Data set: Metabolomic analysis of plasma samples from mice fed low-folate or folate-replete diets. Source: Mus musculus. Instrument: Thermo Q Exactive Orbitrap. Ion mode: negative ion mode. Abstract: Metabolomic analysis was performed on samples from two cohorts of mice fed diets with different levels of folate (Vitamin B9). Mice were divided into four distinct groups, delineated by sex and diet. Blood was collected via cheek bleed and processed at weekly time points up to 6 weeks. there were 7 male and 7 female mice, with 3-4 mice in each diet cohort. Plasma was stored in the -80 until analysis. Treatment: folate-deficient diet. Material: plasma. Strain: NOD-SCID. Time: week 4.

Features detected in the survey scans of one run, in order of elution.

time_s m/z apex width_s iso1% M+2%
148 173.991 3.3e4 7 - -
148 198.078 2.2e4 13 - -
148 140.036 1.8e4 15 - -
150 227.998 7.6e4 10 - -
150 94.983 5.4e4 13 - -
150 149.001 5.3e4 12 - -
150 136.017 4.6e4 13 - -
150 132.057 3.7e4 163 - -
150 172.984 3.0e4 8 - -
150 233.104 2.6e4 43 - -
150 271.229 1.8e4 13 - -
151 92.022 3.1e4 49 - -
153 171.013 1.2e5 13 - -
154 169.834 8.9e4 51 - -
154 165.056 8.3e4 20 - -
154 180.034 5.7e4 13 - -
154 167.002 3.4e4 8 - -
154 164.036 2.1e4 25 - -
154 93.019 2.1e4 8 - -
154 121.041 1.9e4 13 - -
156 131.072 1.5e5 25 - -
156 156.031 8.5e4 35 - -
156 74.025 3.1e4 36 - -
156 151.077 2.4e4 124 - -
156 82.030 2.2e4 188 - -
156 207.140 2.2e4 61 - -
157 198.114 9.6e4 41 - -
157 193.070 7.1e4 28 - -
157 203.093 2.0e4 19 - -
157 833.524 2.0e4 29 - -
157 203.076 2.0e4 7 - -
157 116.072 1.9e4 14 - -
157 219.165 1.9e4 93 - -
158 514.285 6.5e4 11 - -
158 120.997 2.8e4 239 - -
158 93.001 2.7e4 52 - -
158 243.180 2.3e4 8 - -
158 166.049 2.2e4 12 - -
158 130.096 2.1e4 6 - -
158 307.065 2.0e4 6 - -
158 672.472 1.9e4 16 - -
159 902.543 1.9e4 6 - -
159 277.076 1.9e4 11 - -
159 194.083 1.8e4 19 - -
160 202.019 2.9e4 7 - -
160 208.935 2.5e4 97 - -
160 149.025 2.3e4 19 - -
160 240.144 2.2e4 189 - -
163 213.044 9.0e4 16 - -
163 181.992 4.5e4 8 - -
163 145.087 2.5e4 79 - -
163 166.049 2.2e4 12 - -
163 459.295 2.2e4 94 - -
163 133.066 2.0e4 26 - -
164 167.837 7.7e4 49 - -
164 102.064 2.2e4 22 - -
164 248.006 2.0e4 5 - -
164 242.013 1.8e4 10 - -
164 173.102 1.8e4 8 - -
165 366.033 7.3e4 30 - -
165 172.143 2.6e4 58 - -
165 227.166 2.4e4 17 - -
165 273.065 2.0e4 11 - -
166 202.073 1.8e5 34 - -
168 158.083 6.2e4 36 - -
168 173.987 2.2e4 7 - -
168 264.034 1.8e4 18 - -
169 94.983 5.1e4 4 - -
169 173.072 2.9e4 23 - -
169 152.072 2.7e4 181 - -
169 639.273 2.6e4 88 - -
169 262.145 1.9e4 29 - -
170 195.140 1.8e4 16 - -
171 171.832 4.7e4 51 - -
171 141.067 1.8e4 14 - -
172 376.038 3.0e4 29 - -
172 167.054 2.9e4 94 - -
172 94.984 2.5e4 6 - -
172 260.130 2.0e4 83 - -
174 188.987 4.5e4 8 - -
175 155.083 2.2e4 96 - -
175 273.146 2.0e4 25 - -
175 91.055 1.9e4 8 - -
175 94.993 1.8e4 16 - -
176 491.339 2.1e4 10 - -
177 279.996 6.3e4 10 - -
177 215.998 4.5e4 8 - -
177 249.089 4.4e4 25 - -
177 328.123 2.0e4 13 - -
178 183.034 4.2e4 16 - -
178 247.138 3.1e4 94 - -
178 166.046 2.2e4 64 - -
178 88.041 2.1e4 24 - -
180 125.036 2.1e5 16 - -
180 133.087 5.8e4 58 - -
180 352.017 5.1e4 17 - -
180 241.083 3.2e4 16 - -
180 242.954 2.4e4 12 - -
180 183.140 1.8e4 28 - -
181 241.956 3.3e4 19 - -
181 225.078 2.2e4 13 - -
182 121.041 7.4e4 14 - -
182 134.061 5.1e4 17 - -
182 244.029 5.0e4 11 - -
182 90.972 1.8e4 79 - -
183 190.055 2.1e5 22 - -
183 246.135 7.6e4 26 - -
183 153.076 2.7e4 17 - -
183 397.202 2.4e4 25 - -
183 136.041 2.3e4 84 - -
183 189.078 2.2e4 63 - -
183 172.062 1.9e4 11 - -
183 337.040 1.8e4 10 - -
183 342.114 1.8e4 12 - -
183 193.088 1.8e4 30 - -
184 214.109 8.0e4 30 - -
184 144.046 7.2e4 22 - -
184 188.036 6.4e4 16 - -
184 229.072 2.7e4 88 - -
184 137.061 2.4e4 17 - -
184 188.093 2.3e4 26 - -
184 275.096 2.2e4 11 - -
186 192.982 2.8e4 7 - -
187 198.069 4.3e4 17 - -
187 276.146 2.9e4 30 - -
187 105.056 2.3e4 13 - -
188 245.094 2.2e5 16 17 -
188 138.020 8.7e4 35 - -
188 263.060 8.6e4 18 - -
188 419.059 4.5e4 14 - -
188 94.984 3.6e4 10 - -
188 83.025 2.6e4 202 - -
188 360.889 2.0e4 42 - -
189 146.062 3.8e4 13 - -
190 154.051 2.0e4 55 - -
190 186.123 2.0e4 7 - -
192 151.052 1.0e5 12 - -
192 125.097 7.1e4 31 - -
192 203.998 6.8e4 11 - -
193 218.046 1.3e5 13 - -
193 203.869 4.3e4 96 - -
193 259.046 3.1e4 12 - -
193 138.988 1.8e4 70 - -
194 125.900 1.4e5 78 - -
194 156.046 5.6e4 14 - -
194 187.867 2.1e4 31 - -
194 336.871 1.8e4 24 - -
195 360.080 1.3e5 25 16 -
195 274.166 3.2e4 41 - -
195 186.105 2.9e4 25 - -
195 138.860 2.7e4 45 - -
195 401.158 2.1e4 35 - -
196 208.096 8.9e4 24 - -
196 186.107 2.9e4 14 - -
196 188.072 2.4e4 13 - -
196 184.962 2.0e4 41 - -
196 226.182 2.0e4 29 - -
198 191.020 2.7e4 71 - -
198 251.114 2.6e4 29 - -
198 200.952 1.8e4 30 - -
199 229.039 2.6e4 13 - -
199 123.045 1.8e4 29 - -
199 234.922 1.8e4 49 - -
200 141.003 2.5e4 81 - -
200 172.062 1.8e4 20 - -
201 260.151 6.2e4 34 - -
201 144.067 4.4e4 24 - -
201 94.984 3.7e4 12 - -
201 184.098 3.3e4 33 - -
201 186.078 2.4e4 37 - -
201 204.982 2.0e4 7 - -
202 99.009 5.2e4 20 - -
202 166.062 2.6e4 34 - -
204 176.039 1.1e5 20 - -
204 153.067 2.1e4 176 - -
204 166.023 1.8e4 31 - -
206 413.140 4.4e4 12 - -
206 119.035 2.6e4 202 - -
206 219.168 2.1e4 44 - -
206 278.929 2.1e4 122 - -
207 174.056 6.5e4 17 - -
207 94.983 5.3e4 27 - -
207 126.987 4.2e4 10 - -
207 224.033 4.1e4 13 - -
207 96.960 3.5e4 13 - -
207 376.935 3.0e4 8 - -
207 130.066 2.3e4 11 - -
207 158.062 2.0e4 19 - -
207 140.011 1.8e4 54 - -
209 453.995 5.3e4 17 - -
209 158.119 3.4e4 19 - -
209 169.000 3.1e4 19 - -
209 261.089 2.6e4 17 - -
209 298.957 2.4e4 10 - -
211 125.025 3.4e4 18 - -
212 231.078 4.8e4 16 - -
212 104.072 3.0e4 16 - -
212 319.133 2.5e4 66 - -
212 124.052 2.2e4 159 - -
212 251.166 1.8e4 37 - -
213 145.051 4.1e4 41 - -
213 260.929 2.3e4 72 - -
213 212.076 1.8e4 30 - -
213 152.047 1.8e4 18 - -
215 180.034 7.0e4 17 - -
215 139.077 6.8e4 14 - -
215 284.089 4.0e4 18 - -
215 126.056 2.9e4 132 - -
216 203.112 2.4e4 23 - -
216 371.067 2.3e4 31 - -
216 237.092 2.2e4 21 - -
216 861.556 1.9e4 27 - -
217 164.984 2.9e4 195 - -
217 137.097 1.8e4 93 - -
218 292.892 5.8e4 60 - -
218 282.984 4.7e4 17 - -
219 202.109 2.1e5 28 - -
219 111.020 1.6e5 18 - -
219 474.844 5.7e4 29 - -
219 255.089 2.7e4 30 - -
219 227.068 2.4e4 12 - -
219 219.168 2.2e4 23 - -
219 193.062 1.9e4 18 - -
221 400.210 1.9e4 35 - -
222 137.036 8.0e4 19 - -
222 95.025 3.2e4 192 - -
223 264.001 2.7e4 11 - -
223 257.140 1.8e4 35 - -
224 169.018 1.7e5 14 - -
224 164.083 1.9e4 22 - -
225 167.837 6.4e4 64 - -
225 467.142 3.5e4 96 - -
225 283.083 3.5e4 19 - -
227 177.023 3.0e4 16 - -
227 94.978 2.6e4 25 - -
228 147.067 4.3e4 34 - -
228 343.064 4.2e4 79 - -
229 396.866 8.7e4 29 30 -
229 414.877 4.6e4 35 - -
229 203.003 3.7e4 12 - -
229 200.094 2.2e4 29 - -
229 336.871 1.9e4 40 - -
229 475.843 1.8e4 24 - -
230 411.091 5.8e4 78 21 -
230 262.048 4.0e4 18 - -
230 191.083 3.1e4 18 - -
230 138.056 2.5e4 29 - -
230 229.120 2.2e4 37 - -
231 232.120 8.6e4 23 - -
231 279.164 2.3e4 77 - -
231 136.052 1.8e4 20 - -
231 252.088 1.8e4 28 - -
231 149.025 1.8e4 29 - -
231 319.900 1.8e4 63 - -
233 135.945 6.0e4 215 - -
233 395.870 2.2e4 47 - -
233 197.083 2.1e4 177 - -
233 370.870 2.0e4 25 - -
234 279.996 1.6e5 13 12 -
234 79.957 1.1e5 22 - -
234 202.019 4.8e4 11 - -
234 210.045 3.1e4 17 - -
234 207.088 2.9e4 36 - -
234 82.041 2.5e4 185 - -
234 241.977 2.0e4 12 - -
234 277.218 1.8e4 29 - -
235 346.064 4.0e4 14 - -
235 172.062 1.9e4 23 - -
235 121.066 1.8e4 28 - -
236 378.033 3.6e4 16 - -
236 242.962 3.0e4 174 - -
236 357.885 2.3e4 65 - -
236 420.856 2.1e4 51 - -
236 263.040 2.0e4 13 - -
236 138.942 1.9e4 53 - -
237 193.088 2.0e4 100 - -
237 281.903 2.0e4 73 - -
239 181.062 2.1e4 75 - -
239 207.140 2.1e4 118 - -
239 239.130 1.8e4 8 - -
240 158.062 3.1e4 17 - -
240 311.899 2.2e4 11 - -
240 301.933 2.2e4 39 - -
240 133.030 2.1e4 6 - -
241 229.145 4.2e4 58 - -
241 211.987 3.9e4 22 - -
241 226.049 3.0e4 17 - -
241 541.923 2.7e4 14 - -
241 132.930 2.5e4 171 - -
241 210.995 2.3e4 13 - -
241 234.988 2.0e4 8 - -
241 111.057 1.9e4 41 - -
241 167.072 1.8e4 29 - -
242 205.868 4.6e4 78 - -
242 249.959 2.8e4 11 - -
242 189.132 2.6e4 38 - -
242 309.902 2.6e4 8 - -
242 207.103 2.3e4 50 - -
242 309.102 2.2e4 16 - -
242 360.889 2.2e4 66 - -
242 241.966 2.2e4 42 - -
242 337.908 1.9e4 8 - -
242 166.023 1.9e4 23 - -
242 289.951 1.8e4 7 - -
243 463.946 2.0e5 17 19 14
243 446.995 1.3e5 10 15 -
243 132.045 1.1e5 16 - -
243 385.968 8.5e4 17 - -
243 507.953 5.6e4 10 - -
243 273.977 4.9e4 14 - -
243 251.079 4.1e4 16 - -
243 401.047 3.7e4 11 - -
243 489.942 2.7e4 12 - -
243 314.888 2.3e4 99 - -
243 123.045 2.2e4 77 - -
243 88.004 1.8e4 55 - -
245 233.985 1.6e5 13 - -
245 423.091 1.2e5 13 17 -
245 213.002 1.2e5 16 - -
245 107.050 7.8e4 20 - -
245 219.172 4.5e4 88 - -
245 164.117 2.9e4 223 - -
245 166.062 2.6e4 22 - -
245 339.950 2.2e4 10 - -
245 462.969 2.1e4 7 - -
245 149.098 2.0e4 118 - -
245 228.206 2.0e4 129 - -
245 126.905 1.9e4 10 - -
245 150.068 1.8e4 13 - -
246 212.014 1.6e5 6 - -
246 173.102 1.0e5 26 - -
246 131.038 3.6e4 12 - -
246 94.984 3.4e4 34 - -
246 139.040 2.2e4 44 - -
246 251.166 2.1e4 82 - -
246 154.051 2.0e4 78 - -
246 698.490 2.0e4 25 - -
247 198.955 2.2e5 387 - -
247 211.920 6.7e4 13 - -
247 194.080 3.3e4 25 - -
247 118.041 2.8e4 326 - -
247 97.030 2.1e4 55 - -
248 226.182 2.2e4 106 - -
248 187.867 1.8e4 11 - -
249 159.103 1.9e4 8 - -
251 131.072 1.6e5 24 - -
251 165.056 5.5e4 17 - -
251 346.064 3.2e4 13 - -
251 94.977 2.7e4 17 - -
251 166.047 2.7e4 10 - -
251 201.018 2.0e4 10 - -
252 353.001 9.6e4 13 - -
252 430.979 2.8e4 10 - -
253 379.910 2.8e4 146 - -
253 180.067 2.7e4 31 - -
253 141.067 2.0e4 125 - -
254 148.907 1.2e5 5 - -
254 104.044 6.2e4 16 - -
254 111.009 2.2e4 22 - -
254 200.952 2.1e4 55 - -
254 458.841 1.8e4 20 - -
255 300.911 1.9e4 42 - -
257 396.044 3.9e4 14 - -
257 284.992 2.4e4 8 - -
257 136.052 1.8e4 14 - -
257 242.104 1.8e4 7 - -
258 148.907 1.5e5 5 - -
258 199.135 2.2e4 60 - -
258 441.873 2.0e4 45 - -
259 246.135 2.8e4 22 - -
259 158.083 2.4e4 29 - -
259 288.157 2.1e4 13 - -
259 196.098 1.8e4 35 - -
260 112.041 7.7e4 25 - -
260 439.877 2.9e4 210 - -
260 256.156 2.1e4 11 - -
260 90.972 1.9e4 43 - -
261 301.933 2.1e4 75 - -
261 241.072 1.8e4 10 - -
261 390.951 1.8e4 12 - -
263 200.003 4.5e4 12 - -
264 220.937 9.1e4 232 - -
264 216.125 2.3e4 19 - -
264 219.168 2.1e4 72 - -
264 93.001 1.8e4 48 - -
265 99.020 1.9e4 55 - -
266 473.847 2.0e4 17 - -
267 197.958 6.0e4 383 - -
267 223.077 2.4e4 49 - -
267 170.834 1.9e4 37 - -
269 202.109 5.0e4 29 - -
269 227.129 2.9e4 34 - -
269 421.009 2.3e4 88 - -
269 184.110 1.8e4 16 - -
271 440.873 5.2e4 193 - -
271 215.104 4.6e4 28 - -
272 380.906 5.1e4 150 26 -
272 94.978 2.8e4 10 - -
273 302.929 3.3e4 156 - -
273 202.073 2.8e4 24 - -
